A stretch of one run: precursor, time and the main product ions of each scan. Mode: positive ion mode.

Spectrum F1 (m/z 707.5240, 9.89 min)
165.065 [1]; 184.051 [1]; 315.220 [1]; 358.296 [1];
377.199 [1]; 422.300 [2]; 449.261 [3]; 450.268 [1];
451.277 [29]; 452.280 [7]; 453.284 [1]; 571.470 [1];
642.585 [1]; 643.580 [1]; 644.513 [1]; 704.516 [1];
705.509 [10]; 707.524 [100]

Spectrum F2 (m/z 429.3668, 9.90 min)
107.055 [2]; 109.070 [3]; 135.054 [7]; 137.069 [6];
139.048 [3]; 149.070 [9]; 151.050 [3]; 159.093 [4];
163.088 [22]; 165.068 [100]; 166.071 [14]; 173.074 [3];
175.089 [7]; 177.070 [18]; 177.105 [4]; 179.085 [4];
187.091 [3]; 189.104 [3]; 191.085 [19]; 201.107 [3];
205.103 [12]; 206.108 [2]; 215.125 [2]; 219.121 [8];
233.138 [3]; 247.152 [2]; 261.169 [2]; 289.200 [2];
303.220 [3]; 427.298 [3]; 429.365 [14]

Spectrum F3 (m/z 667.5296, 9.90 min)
109.071 [17]; 121.071 [6]; 127.083 [6]; 133.075 [12];
135.090 [16]; 137.033 [100]; 138.036 [11]; 147.091 [12];
147.987 [26]; 153.103 [6]; 175.053 [19]; 175.127 [9];
177.068 [21]; 189.071 [18]; 189.146 [7]; 190.071 [6];
201.071 [7]; 203.087 [24]; 215.088 [8]; 217.103 [6];
257.144 [6]; 271.156 [15]; 325.205 [7]; 411.284 [29];
412.287 [13]; 413.217 [6]; 540.469 [10]; 542.490 [15];
543.494 [8]; 558.487 [12]; 560.494 [20]; 561.507 [8];
664.501 [8]; 665.442 [15]; 665.497 [21]; 665.562 [9]

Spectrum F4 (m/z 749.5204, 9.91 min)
137.032 [1]; 161.107 [1]; 184.052 [21]; 185.018 [1];
185.054 [2]; 186.055 [1]; 203.033 [1]; 239.222 [1];
307.287 [1]; 309.232 [1]; 313.260 [3]; 361.266 [2];
372.280 [2]; 432.308 [2]; 434.319 [1]; 436.279 [2];
493.275 [7]; 494.275 [2]; 495.289 [1]; 496.304 [3];
497.304 [15]; 498.307 [4]; 529.487 [1]; 581.460 [1];
617.500 [1]; 628.527 [2]; 629.533 [1]; 687.494 [2];
688.549 [11]; 689.550 [3]; 692.528 [3]; 693.523 [2];
746.589 [2]; 747.517 [2]; 747.608 [1]; 749.521 [100]

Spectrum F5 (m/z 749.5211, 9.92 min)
184.052 [21]; 185.022 [1]; 185.056 [3]; 186.058 [1];
239.218 [1]; 309.227 [1]; 313.262 [2]; 321.302 [1];
361.266 [2]; 372.280 [2]; 432.304 [2]; 433.292 [1];
434.319 [1]; 436.280 [3]; 491.276 [1]; 493.273 [8];
494.279 [3]; 496.299 [2]; 497.307 [17]; 498.306 [5];
579.441 [1]; 581.456 [2]; 582.462 [1]; 583.465 [1];
628.528 [3]; 687.494 [2]; 688.548 [13]; 689.557 [4];
690.554 [1]; 692.532 [2]; 693.522 [1]; 709.520 [1];
746.592 [4]; 747.515 [2]; 747.622 [1]; 749.521 [100]

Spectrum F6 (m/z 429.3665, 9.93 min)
85.067 [3]; 95.053 [4]; 99.010 [2]; 109.069 [2];
135.054 [6]; 137.034 [3]; 137.068 [3]; 139.048 [3];
149.071 [20]; 150.074 [3]; 151.051 [3]; 159.093 [5];
163.088 [21]; 165.067 [100]; 166.069 [13]; 167.073 [3];
173.074 [4]; 175.089 [5]; 177.069 [21]; 177.106 [3];
178.075 [2]; 187.091 [4]; 191.086 [16]; 191.123 [2];
201.111 [3]; 205.102 [24]; 206.110 [2]; 219.120 [13];
233.138 [8]; 247.154 [4]; 289.203 [5]; 303.223 [3];
411.351 [3]; 414.344 [2]; 427.299 [7]; 429.364 [15]

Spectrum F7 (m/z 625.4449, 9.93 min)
84.994 [2]; 369.195 [18]; 370.200 [5]; 371.211 [6];
393.961 [4]; 415.966 [2]; 455.983 [3]; 475.990 [3];
477.986 [5]; 540.005 [12]; 541.007 [3]; 558.011 [5];
622.029 [100]; 623.032 [22]; 623.459 [5]; 625.446 [15]

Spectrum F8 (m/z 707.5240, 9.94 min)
109.070 [5]; 121.071 [4]; 147.089 [5]; 161.110 [5];
165.066 [17]; 184.052 [8]; 255.196 [4]; 321.165 [4];
333.193 [6]; 349.150 [4]; 358.296 [9]; 364.187 [5];
377.299 [5]; 422.300 [14]; 423.301 [5]; 438.300 [4];
447.240 [5]; 448.246 [20]; 449.257 [11]; 450.267 [4];
451.276 [27]; 452.278 [10]; 453.212 [5]; 453.283 [6];
495.268 [7]; 551.324 [6]; 563.534 [6]; 607.384 [6];
608.398 [4]; 642.578 [14]; 643.584 [6]; 644.533 [5];
652.501 [4]; 704.524 [20]; 705.509 [47]; 707.521 [100]

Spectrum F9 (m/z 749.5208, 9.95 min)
184.051 [5]; 185.021 [1]; 239.223 [1]; 309.231 [1];
313.262 [2]; 314.269 [1]; 475.323 [1]; 493.273 [7];
494.279 [2]; 497.305 [17]; 498.309 [4]; 499.312 [1];
746.594 [1]; 747.521 [1]; 749.520 [100]

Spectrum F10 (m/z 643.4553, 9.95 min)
135.089 [1]; 256.249 [1]; 262.238 [4]; 263.241 [1];
264.254 [7]; 265.257 [2]; 280.250 [4]; 281.251 [1];
325.208 [1]; 327.217 [1]; 339.182 [1]; 353.199 [2];
357.193 [1]; 384.211 [1]; 385.225 [2]; 387.204 [1];
387.243 [1]; 500.478 [5]; 501.482 [2]; 502.495 [8];
503.499 [2]; 504.507 [1]; 518.488 [6]; 519.498 [2];
520.507 [9]; 521.511 [3]; 567.439 [2]; 568.437 [1];
580.437 [1]; 581.449 [1]; 582.452 [1]; 583.467 [2];
584.464 [1]; 640.463 [3]; 641.474 [11]; 643.456 [100]

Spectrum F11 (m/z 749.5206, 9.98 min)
91.006 [1]; 184.052 [5]; 185.054 [1]; 239.220 [1];
243.067 [1]; 309.232 [1]; 313.263 [2]; 314.263 [1];
475.325 [1]; 493.274 [8]; 494.278 [2]; 497.305 [17];
498.311 [5]; 499.313 [1]; 746.597 [1]; 747.522 [1];
749.521 [100]

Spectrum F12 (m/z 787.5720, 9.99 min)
81.037 [3]; 121.072 [3]; 123.088 [4]; 146.959 [3];
149.105 [3]; 161.109 [4]; 177.142 [3]; 184.053 [41];
185.058 [3]; 217.176 [6]; 235.186 [5]; 239.223 [5];
253.124 [3]; 309.230 [34]; 310.235 [8]; 313.262 [100];
314.265 [24]; 315.267 [6]; 361.259 [4]; 392.288 [2];
428.363 [5]; 508.205 [3]; 547.469 [13]; 548.476 [7];
561.449 [12]; 562.448 [4]; 632.522 [3]; 635.483 [2];
724.576 [3]; 784.433 [3]; 784.518 [4]; 784.588 [7];
784.650 [3]; 785.196 [2]; 785.551 [7]; 785.609 [11]

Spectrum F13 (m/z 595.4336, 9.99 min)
95.053 [3]; 121.071 [3]; 133.073 [3]; 135.054 [3];
135.090 [6]; 145.075 [4]; 179.082 [3]; 237.091 [3];
307.192 [3]; 310.297 [3]; 317.158 [3]; 321.172 [3];
323.194 [3]; 325.203 [15]; 326.202 [3]; 327.328 [2];
337.165 [10]; 337.200 [6]; 338.168 [4]; 339.184 [32];
340.185 [8]; 341.196 [24]; 342.203 [4]; 343.168 [3];
343.213 [11]; 353.199 [5]; 355.217 [3]; 577.419 [3];
592.404 [66]; 592.523 [3]; 592.669 [12]; 593.337 [3];
593.412 [42]; 593.454 [19]; 593.681 [5]; 595.434 [100]

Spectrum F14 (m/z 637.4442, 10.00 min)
321.171 [19]; 322.175 [5]; 381.196 [100]; 382.199 [25];
383.205 [3]; 635.466 [2]; 637.444 [62]

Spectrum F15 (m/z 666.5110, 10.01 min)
147.988 [3]; 152.043 [1]; 166.060 [1]; 177.066 [1];
251.182 [2]; 374.295 [16]; 375.300 [4]; 376.307 [2];
411.280 [1]; 413.261 [1]; 438.295 [31]; 439.299 [9];
440.296 [3]; 445.396 [1]; 502.467 [1]; 531.471 [1];
540.478 [1]; 542.488 [2]; 560.508 [2]; 561.506 [1];
581.451 [1]; 586.518 [2]; 602.511 [30]; 603.516 [12];
604.520 [2]; 651.484 [1]; 663.488 [1]; 664.496 [1];
664.555 [1]; 666.511 [100]

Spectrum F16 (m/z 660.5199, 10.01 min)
105.038 [11]; 119.057 [9]; 124.014 [11]; 131.058 [15];
133.073 [16]; 143.060 [15]; 145.075 [21]; 147.090 [11];
155.062 [9]; 157.077 [20]; 159.094 [14]; 163.051 [13];
169.079 [12]; 171.095 [15]; 173.110 [12]; 183.096 [19];
185.108 [9]; 197.112 [22]; 199.127 [15]; 211.092 [9];
211.130 [14]; 215.088 [8]; 217.103 [9]; 229.105 [9];
243.122 [14]; 253.179 [66]; 254.182 [16]; 271.191 [12];
281.177 [20]; 299.188 [100]; 300.191 [28]; 317.201 [16];
438.293 [9]; 657.472 [61]; 658.474 [43]; 660.517 [41]

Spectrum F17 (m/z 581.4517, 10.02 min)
105.038 [6]; 107.053 [2]; 109.070 [2]; 121.074 [3];
123.088 [2]; 133.075 [4]; 135.090 [3]; 145.075 [3];
147.090 [3]; 155.062 [2]; 157.078 [3]; 159.095 [2];
161.109 [4]; 171.093 [3]; 173.113 [2]; 183.097 [5];
197.057 [2]; 267.194 [2]; 323.187 [17]; 324.196 [4];
325.203 [41]; 326.207 [10]; 327.183 [2]; 327.218 [14];
328.220 [4]; 329.196 [2]; 329.233 [2]; 343.212 [2];
353.200 [3]; 578.420 [5]; 578.579 [6]; 578.660 [2];
579.346 [4]; 579.435 [38]; 579.592 [3]; 581.451 [100]

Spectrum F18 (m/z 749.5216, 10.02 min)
95.052 [2]; 132.077 [4]; 135.089 [3]; 137.032 [4];
163.985 [2]; 184.052 [84]; 185.055 [8]; 186.056 [4];
313.259 [4]; 319.177 [2]; 321.302 [2]; 341.203 [3];
361.265 [12]; 378.238 [3]; 383.357 [4]; 392.285 [3];
491.272 [3]; 493.272 [6]; 496.307 [3]; 497.304 [13];
498.315 [3]; 579.441 [8]; 580.448 [4]; 581.452 [11];
582.458 [3]; 583.454 [4]; 612.498 [9]; 613.499 [5];
666.515 [3]; 687.494 [4]; 688.503 [5]; 689.500 [4];
709.515 [3]; 746.578 [11]; 747.518 [18]; 749.526 [100]

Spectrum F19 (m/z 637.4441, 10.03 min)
321.171 [20]; 322.175 [5]; 381.196 [100]; 382.199 [25];
383.202 [3]; 637.444 [58]

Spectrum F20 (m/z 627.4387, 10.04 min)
323.187 [100]; 324.190 [22]; 325.195 [3]; 327.219 [6];
341.200 [3]; 369.195 [3]; 625.447 [4]; 627.439 [48]

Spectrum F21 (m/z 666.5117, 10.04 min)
129.975 [3]; 133.072 [3]; 147.987 [10]; 157.077 [3];
159.095 [4]; 183.079 [4]; 185.110 [3]; 189.145 [3];
255.194 [8]; 259.152 [4]; 301.200 [5]; 319.184 [4];
347.212 [4]; 352.314 [7]; 374.294 [20]; 375.296 [5];
381.193 [4]; 411.283 [4]; 416.313 [4]; 438.296 [37];
439.303 [7]; 440.293 [3]; 542.497 [5]; 543.491 [3];
558.484 [4]; 560.500 [10]; 597.450 [3]; 602.510 [37];
603.515 [16]; 604.523 [3]; 612.498 [12]; 613.498 [3];
663.470 [6]; 664.473 [6]; 664.542 [3]; 666.512 [100]

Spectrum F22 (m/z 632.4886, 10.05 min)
253.179 [3]; 299.189 [5]; 321.172 [21]; 323.186 [4];
324.191 [6]; 325.194 [4]; 381.196 [100]; 577.424 [2];
629.452 [7]; 630.470 [2]

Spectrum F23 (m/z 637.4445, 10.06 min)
321.171 [22]; 322.174 [5]; 381.195 [100]; 382.199 [26];
383.202 [4]; 577.420 [2]; 637.444 [47]

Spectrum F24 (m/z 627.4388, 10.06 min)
84.993 [2]; 323.187 [100]; 324.190 [23]; 327.217 [6];
341.197 [3]; 369.196 [4]; 371.211 [5]; 373.225 [3];
624.520 [6]; 625.443 [10]; 625.527 [3]; 627.440 [39]

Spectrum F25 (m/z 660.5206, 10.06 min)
253.179 [3]; 299.188 [5]; 657.471 [100]; 658.474 [54]

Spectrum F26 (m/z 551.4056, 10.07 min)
323.187 [100]; 324.191 [22]; 325.193 [2]; 341.198 [3];
551.406 [35]

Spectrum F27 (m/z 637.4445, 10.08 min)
321.172 [39]; 322.174 [10]; 379.182 [2]; 381.196 [100];
382.199 [29]; 383.203 [4]; 385.228 [2]; 577.420 [9];
578.424 [4]; 579.432 [3]; 581.452 [2]; 635.462 [5];
635.517 [2]; 637.443 [68]

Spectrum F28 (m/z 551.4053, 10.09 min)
81.034 [3]; 105.040 [2]; 107.054 [4]; 123.011 [3];
133.072 [3]; 145.076 [3]; 147.090 [3]; 163.049 [2];
189.069 [2]; 191.046 [2]; 199.125 [2]; 221.096 [3];
223.045 [3]; 237.093 [2]; 295.152 [4]; 296.159 [3];
296.184 [4]; 296.319 [7]; 297.170 [6]; 298.331 [3];
299.185 [4]; 305.196 [3]; 307.144 [3]; 323.136 [2];
323.187 [100]; 324.190 [30]; 325.198 [4]; 341.206 [3];
355.058 [2]; 489.389 [2]; 548.437 [5]; 549.288 [4];
549.334 [4]; 549.391 [5]; 549.449 [6]; 551.411 [55]

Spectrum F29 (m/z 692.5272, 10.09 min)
152.043 [1]; 166.058 [1]; 175.090 [1]; 197.063 [1];
236.147 [1]; 277.200 [2]; 293.125 [2]; 352.316 [1];
357.190 [1]; 374.295 [10]; 375.296 [4]; 376.308 [2];
381.201 [1]; 383.323 [1]; 401.335 [1]; 411.256 [1];
416.310 [1]; 434.261 [2]; 435.268 [1]; 437.289 [1];
438.296 [29]; 439.300 [7]; 440.292 [2]; 472.411 [1];
557.485 [1]; 559.418 [1]; 612.532 [1]; 626.514 [1];
628.530 [22]; 629.534 [11]; 630.538 [3]; 677.495 [1];
689.497 [5]; 689.568 [2]; 690.514 [5]; 692.528 [100]

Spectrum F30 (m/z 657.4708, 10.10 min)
93.035 [2]; 107.056 [2]; 147.091 [2]; 151.050 [1];
163.051 [2]; 181.062 [1]; 185.109 [3]; 191.085 [2];
197.062 [5]; 197.109 [2]; 201.109 [2]; 253.179 [5];
271.186 [1]; 291.178 [3]; 299.188 [4]; 339.183 [2];
341.195 [2]; 353.204 [2]; 355.205 [2]; 371.207 [1];
399.208 [3]; 399.240 [3]; 401.221 [4]; 403.233 [2];
403.284 [3]; 404.285 [1]; 408.287 [1]; 514.493 [3];
595.429 [2]; 596.439 [2]; 597.447 [4]; 599.469 [2];
654.436 [2]; 654.491 [6]; 655.476 [19]; 657.470 [100]

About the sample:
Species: Sarcophyton glaucum
Mass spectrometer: maXis
Strain: S. glaucum clade F
Latitude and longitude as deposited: 7.54 N, 134.47 E
Extract: dichloromethane-methanol (1:1)
Setting: West Channel
Material: soft coral crude extract
Method: C18 reverse phase, ESI positive, maXis
Project: Sarcophyton coral samples from Palau
